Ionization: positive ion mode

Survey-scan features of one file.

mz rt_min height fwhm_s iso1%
512.083 9.20 1.3e1 9 -
608.248 9.20 8.1e0 9 -
171.158 9.20 5.1e0 15 -
326.047 9.22 1.2e1 7 -
149.031 9.22 1.0e1 10 -
293.038 9.22 1.0e1 8 -
174.977 9.23 1.3e1 5 -
366.058 9.23 1.3e1 9 -
389.828 9.25 8.1e0 7 -
204.990 9.27 1.7e1 11 -
149.941 9.27 1.4e1 7 -
186.933 9.27 1.2e1 7 -
102.015 9.28 1.3e1 9 -
124.961 9.28 1.3e1 14 -
126.973 9.28 1.1e1 19 -
100.964 9.32 1.7e1 17 -
112.962 9.32 1.5e1 14 -
170.107 9.34 6.1e0 8 -
108.908 9.34 4.1e0 9 -
156.975 9.35 6.4e0 5 -
155.974 9.35 5.1e0 8 -
128.961 9.37 1.8e1 16 -
116.977 9.37 1.3e1 17 -
182.975 9.39 1.9e1 9 -
259.868 9.40 6.1e0 7 -
158.010 9.42 1.5e1 10 -
184.932 9.44 1.5e1 10 -
211.939 9.44 6.1e0 6 -
100.213 9.44 3.0e0 4 -
185.934 9.45 1.8e1 49 -
111.526 9.45 1.4e1 10 -
108.521 9.45 1.1e1 17 -
158.014 9.45 1.1e1 9 -
284.919 9.45 5.1e0 15 -
149.941 9.47 1.4e1 8 -
130.973 9.47 1.4e1 31 -
186.001 9.49 9.1e0 22 -
211.435 9.51 7.1e0 12 -
262.903 9.51 6.1e0 9 -
189.938 9.52 1.2e1 21 -
281.065 9.52 1.1e1 9 -
109.515 9.52 6.1e0 6 -
101.381 9.52 3.0e0 8 -
456.778 9.52 3.0e0 11 -
101.214 9.52 2.4e0 6 -
241.900 9.56 1.9e1 11 -
103.970 9.56 1.1e1 10 -
110.985 9.56 8.5e0 6 -
245.889 9.57 1.4e1 6 -
291.907 9.57 1.2e1 6 -
118.966 9.57 8.1e0 16 -
306.901 9.59 9.1e0 6 -
100.153 9.59 3.0e0 9 -
143.001 9.62 1.8e1 13 -
266.906 9.64 5.1e0 9 -
298.097 9.64 4.1e0 14 -
250.870 9.66 1.2e1 9 -
155.011 9.68 8.0e0 6 -
185.998 9.69 1.6e1 8 -
391.299 9.69 1.0e1 6 -
174.963 9.69 9.3e0 8 -
181.936 9.71 1.7e1 18 -
153.139 9.73 9.1e0 7 -
111.975 9.74 8.1e0 18 -
281.059 9.74 7.1e0 10 -
261.910 9.74 6.1e0 6 -
109.973 9.76 1.5e1 7 -
440.776 9.76 3.0e0 7 -
128.958 9.78 1.8e1 15 -
102.514 9.78 1.4e1 7 -
101.076 9.78 1.2e1 29 -
133.939 9.78 7.2e0 9 -
113.021 9.81 6.1e0 8 -
293.895 9.83 1.2e1 6 -
223.077 9.83 1.2e1 11 -
350.286 9.85 8.1e0 7 -
119.967 9.86 1.2e1 10 -
109.519 9.86 5.1e0 13 -
111.527 9.88 1.3e1 5 -
158.008 9.88 1.0e1 8 -
102.016 9.88 6.1e0 9 -
100.321 9.90 3.0e0 8 -
103.967 9.91 1.2e1 9 -
114.964 9.93 1.6e1 10 -
209.198 9.93 1.1e1 21 -
116.978 9.95 1.1e1 5 -
149.940 9.95 1.1e1 10 -
183.928 9.95 8.1e0 4 -
135.124 9.96 7.2e0 7 -
109.973 9.98 9.7e0 4 -
142.000 10.00 1.8e1 6 -
108.971 10.02 1.4e1 14 -
110.980 10.02 1.3e1 7 -
149.998 10.03 6.1e0 7 -
133.936 10.05 5.3e0 5 -
181.936 10.07 1.8e1 13 -
161.977 10.07 8.1e0 16 -
153.970 10.08 1.3e1 9 -
102.015 10.08 5.1e0 10 -
391.306 10.10 1.4e1 8 -
183.936 10.10 1.3e1 11 -
281.268 10.10 4.1e0 11 -
189.938 10.12 1.3e1 39 -
113.022 10.12 8.1e0 14 -
159.976 10.13 1.0e1 16 -
211.439 10.13 8.1e0 11 -
133.939 10.13 7.1e0 5 -
102.512 10.15 1.3e1 26 -
109.518 10.17 1.0e1 14 -
109.975 10.17 9.1e0 6 -
149.948 10.22 1.8e1 11 -
297.093 10.22 1.7e1 13 -
111.972 10.22 9.1e0 3 -
112.521 10.22 8.1e0 10 -
106.914 10.22 6.6e0 11 -
256.928 10.22 6.1e0 6 -
162.998 10.25 1.9e1 9 -
107.093 10.27 1.1e1 12 -
186.000 10.27 1.1e1 23 -
149.142 10.27 1.0e1 15 -
207.171 10.27 3.0e0 9 -
149.136 10.29 1.4e1 13 -
111.124 10.30 1.6e1 8 -
245.893 10.32 1.7e1 11 -
108.967 10.32 1.4e1 28 -
130.973 10.32 1.3e1 33 -
252.868 10.32 9.3e0 7 -
165.997 10.34 4.1e0 18 -
131.978 10.34 3.0e0 9 -
153.139 10.36 1.3e1 8 -
103.968 10.36 7.1e0 10 -
126.967 10.37 1.1e1 11 -
266.904 10.37 6.1e0 12 -
181.935 10.39 1.4e1 11 -
202.434 10.39 4.1e0 7 -
100.961 10.41 1.7e1 10 -
118.967 10.41 1.0e1 9 -
102.971 10.41 7.1e0 7 -
128.035 10.41 7.1e0 12 -
297.099 10.42 1.6e1 12 -
281.068 10.42 8.1e0 9 -
211.437 10.42 7.1e0 12 -
516.275 10.42 6.1e0 9 -
153.135 10.44 1.8e1 9 -
181.939 10.46 1.9e1 7 -
153.966 10.46 1.2e1 16 -
109.975 10.46 1.1e1 8 -
110.987 10.47 7.1e0 6 -
119.962 10.49 1.3e1 18 -
101.079 10.49 1.2e1 17 -
189.937 10.51 1.2e1 12 -
302.890 10.51 5.1e0 10 -
185.936 10.53 1.8e1 15 -
149.033 10.54 7.1e0 11 -
135.934 10.54 7.1e0 8 -
135.978 10.56 1.9e1 39 -
184.940 10.56 1.5e1 6 -
179.003 10.56 1.1e1 6 -
149.946 10.58 1.4e1 19 -
267.915 10.58 1.1e1 10 -
181.131 10.58 8.2e0 6 -
247.896 10.58 7.1e0 7 -
155.015 10.58 5.1e0 10 -
111.527 10.59 1.2e1 5 -
128.956 10.61 1.7e1 10 -
300.877 10.61 6.2e0 9 -
185.999 10.63 1.0e1 12 -
125.971 10.64 1.9e1 13 -
119.967 10.64 1.6e1 8 -
313.923 10.64 8.1e0 9 -
121.965 10.64 3.0e0 8 -
184.933 10.66 1.4e1 6 -
100.463 10.66 7.1e0 7 -
155.972 10.68 6.9e0 15 -
116.975 10.71 1.3e1 8 -
159.971 10.71 9.6e0 5 -
102.978 10.71 3.0e0 8 -
391.307 10.73 1.0e1 15 -
126.973 10.73 6.1e0 12 -
149.943 10.75 1.7e1 5 -
250.878 10.75 1.1e1 7 -
108.521 10.76 1.1e1 48 -
189.935 10.76 1.0e1 9 -
156.976 10.76 9.1e0 8 -
110.021 10.76 4.1e0 11 -
128.039 10.78 1.3e1 13 -
109.976 10.80 1.3e1 21 -
283.872 10.80 4.1e0 7 -
157.001 10.83 1.1e1 12 -
179.082 10.83 8.1e0 10 -
118.967 10.85 1.0e1 9 -
149.033 10.85 8.1e0 10 -
108.916 10.85 4.4e0 9 -
165.994 10.85 4.1e0 13 -
108.966 10.88 1.4e1 15 -
224.003 10.88 6.1e0 7 -
204.974 10.88 3.0e0 8 -
171.160 10.90 7.1e0 12 -
184.934 10.92 1.7e1 12 -
102.513 10.92 1.6e1 15 -
245.895 10.92 1.5e1 8 -
158.017 10.92 1.0e1 14 -
116.975 10.92 7.5e0 12 -
252.868 10.92 7.1e0 12 -
103.970 10.92 6.1e0 7 -
260.905 10.92 5.1e0 6 -
121.964 10.93 5.1e0 12 -
133.938 10.93 5.1e0 10 -
111.525 10.95 1.1e1 5 -
247.884 10.95 8.1e0 11 -
109.518 11.00 5.1e0 5 -
266.908 11.02 7.1e0 9 -
223.072 11.02 6.1e0 15 -
110.978 11.04 1.2e1 8 -
130.976 11.04 8.1e0 13 -
119.964 11.05 1.4e1 20 -
153.135 11.05 8.4e0 10 -
144.967 11.07 9.1e0 6 -
174.968 11.07 8.5e0 10 -
128.037 11.09 7.4e0 16 -
111.523 11.09 5.1e0 4 -
189.940 11.10 1.1e1 10 -
391.301 11.12 9.1e0 8 -
102.513 11.12 9.1e0 6 -
156.996 11.12 7.1e0 9 -
113.023 11.14 1.1e1 7 -
183.938 11.15 1.5e1 6 -
184.937 11.17 1.2e1 6 -
108.966 11.17 1.2e1 6 -
124.971 11.21 9.1e0 7 -
185.932 11.22 1.9e1 16 -
153.967 11.22 1.4e1 12 -
112.966 11.22 1.4e1 13 -
224.005 11.22 8.1e0 11 -
244.897 11.24 8.9e0 7 -
110.988 11.24 6.1e0 7 -
100.401 11.24 4.1e0 9 -
297.098 11.26 1.2e1 10 -
109.522 11.26 6.1e0 12 -
127.975 11.26 4.1e0 10 -
149.938 11.27 7.1e0 4 -
181.937 11.29 1.7e1 16 -
125.970 11.29 1.4e1 11 -
153.970 11.29 1.3e1 6 -
103.968 11.29 8.1e0 18 -
158.019 11.32 4.1e0 8 -
149.033 11.34 1.2e1 17 -
109.972 11.34 1.1e1 9 -
185.991 11.34 6.1e0 9 -
171.156 11.36 9.1e0 9 -
110.980 11.36 8.1e0 12 -
147.938 11.41 1.4e1 13 -
112.521 11.43 8.1e0 8 -
133.938 11.43 3.0e0 10 -
293.889 11.44 1.2e1 12 -
101.430 11.44 3.0e0 9 -
128.040 11.49 9.1e0 8 -
110.984 11.49 7.1e0 13 -
130.976 11.49 6.1e0 6 -
185.937 11.51 1.5e1 7 -
247.893 11.51 9.1e0 6 -
391.296 11.51 9.1e0 10 -
177.064 11.51 5.1e0 5 -
111.975 11.53 8.1e0 5 -
179.084 11.53 4.1e0 6 -
125.973 11.55 1.6e1 13 -
124.966 11.55 9.1e0 19 -
108.523 11.55 7.5e0 13 -
184.938 11.58 1.2e1 7 -
102.511 11.60 1.3e1 25 -
188.981 11.60 4.1e0 9 -
119.966 11.63 1.2e1 16 -
204.150 11.63 9.1e0 6 -
178.996 11.63 8.1e0 8 -
245.895 11.65 1.8e1 20 -
149.033 11.68 9.1e0 11 -
142.997 11.70 1.9e1 23 -
153.966 11.70 1.2e1 6 -
153.133 11.70 1.0e1 10 -
156.978 11.72 8.3e0 7 -
116.979 11.72 8.1e0 9 -
335.296 11.72 5.6e0 14 -
102.015 11.73 7.1e0 31 -
184.934 11.75 1.3e1 21 -
391.308 11.75 1.0e1 10 -
295.900 11.75 8.1e0 14 -
130.977 11.75 6.1e0 9 -
114.973 11.78 1.1e1 7 -
158.011 11.80 1.0e1 6 -
159.976 11.80 5.5e0 7 -
224.002 11.82 9.1e0 11 -
185.934 11.83 1.4e1 21 -
124.970 11.83 8.1e0 14 -
133.935 11.83 6.1e0 21 -
119.964 11.85 1.5e1 7 -
179.080 11.85 1.0e1 8 -
128.956 11.85 7.1e0 16 -
108.963 11.85 5.1e0 6 -
256.926 11.85 4.1e0 5 -
100.968 11.87 1.7e1 17 -
108.520 11.87 1.4e1 9 -
109.974 11.87 1.1e1 5 -
293.896 11.87 9.1e0 11 -
118.967 11.87 8.1e0 19 -
153.966 11.89 1.3e1 9 -
103.966 11.89 8.1e0 8 -
223.996 11.89 6.1e0 8 -
156.997 11.90 8.1e0 4 -
176.964 11.90 8.1e0 11 -
149.029 11.90 7.1e0 13 -
116.971 11.92 1.8e1 12 -
126.969 11.92 8.1e0 10 -
128.956 11.92 7.1e0 16 -
109.518 11.92 6.1e0 12 -
111.524 11.94 1.4e1 8 -
100.416 11.94 4.1e0 7 -
281.883 11.94 3.0e0 9 -
110.021 11.94 3.0e0 7 -
241.901 11.95 1.8e1 9 -
223.996 11.95 6.1e0 8 -
127.975 11.95 4.1e0 7 -
102.097 11.97 9.1e0 5 -
128.041 11.99 7.1e0 7 -
201.989 11.99 5.1e0 15 -
186.937 12.00 1.6e1 17 -
125.972 12.00 1.5e1 12 -
189.936 12.02 1.0e1 6 -
140.963 12.04 1.6e1 9 -
142.998 12.04 1.5e1 7 -
154.974 12.06 1.5e1 40 -
114.968 12.06 1.5e1 16 -
153.966 12.06 1.1e1 9 -
113.023 12.06 9.1e0 6 -
244.893 12.07 9.9e0 7 -
281.064 12.07 8.1e0 4 -
186.991 12.09 2.0e1 11 -
184.929 12.09 1.4e1 18 -
108.967 12.09 8.9e0 13 -
111.979 12.09 8.4e0 9 -
397.349 12.09 8.0e0 6 -
100.766 12.09 4.1e0 8 -
102.510 12.11 1.4e1 18 -
396.354 12.12 1.9e1 7 -
112.967 12.12 9.0e0 10 -
184.934 12.14 1.4e1 10 -
187.932 12.16 1.5e1 7 -
291.896 12.16 9.1e0 7 -
119.966 12.17 1.3e1 15 -
100.966 12.19 1.9e1 11 -
103.968 12.19 8.1e0 12 -
155.010 12.19 5.2e0 10 -
149.943 12.21 1.8e1 9 -
156.999 12.21 8.1e0 13 -
258.910 12.23 8.3e0 11 -
102.097 12.23 8.1e0 16 -
102.012 12.24 6.1e0 19 -
153.973 12.26 1.0e1 14 -
284.915 12.26 8.4e0 8 -
121.964 12.26 5.1e0 8 -
252.873 12.28 1.6e1 6 -
111.974 12.29 7.0e0 23 -
294.903 12.29 5.1e0 6 -
106.911 12.29 5.1e0 18 -
176.960 12.29 4.1e0 4 -
149.031 12.31 8.1e0 7 -
179.084 12.31 7.1e0 8 -
184.933 12.33 1.0e1 26 -
144.965 12.33 8.0e0 8 -
202.435 12.34 4.1e0 13 -
146.966 12.38 1.0e1 9 -
108.971 12.38 8.1e0 15 -
263.909 12.38 4.1e0 13 -
106.916 12.40 1.2e1 6 -
201.992 12.40 6.1e0 7 -
181.935 12.41 1.2e1 11 -
103.970 12.41 8.1e0 11 -
109.518 12.41 6.1e0 28 -
100.137 12.41 5.1e0 5 -
102.012 12.43 7.1e0 10 -
245.897 12.45 1.7e1 8 -
126.969 12.45 1.0e1 6 -
153.133 12.45 8.1e0 6 -
100.967 12.46 1.7e1 14 -
108.520 12.46 1.3e1 50 -
118.969 12.46 9.1e0 10 -
252.881 12.46 7.1e0 9 -
454.400 12.48 5.1e0 17 -
135.981 12.50 1.8e1 7 -
149.942 12.50 1.6e1 10 -
105.967 12.51 5.3e0 13 -
111.528 12.53 1.4e1 13 -
140.959 12.53 1.0e1 6 -
109.976 12.53 1.0e1 30 -
119.965 12.53 9.1e0 8 -
102.967 12.53 7.1e0 13 -
313.920 12.55 9.1e0 15 -
125.969 12.57 9.1e0 14 -
135.937 12.57 7.1e0 6 -
528.424 12.57 6.1e0 8 -
100.963 12.58 1.7e1 8 -
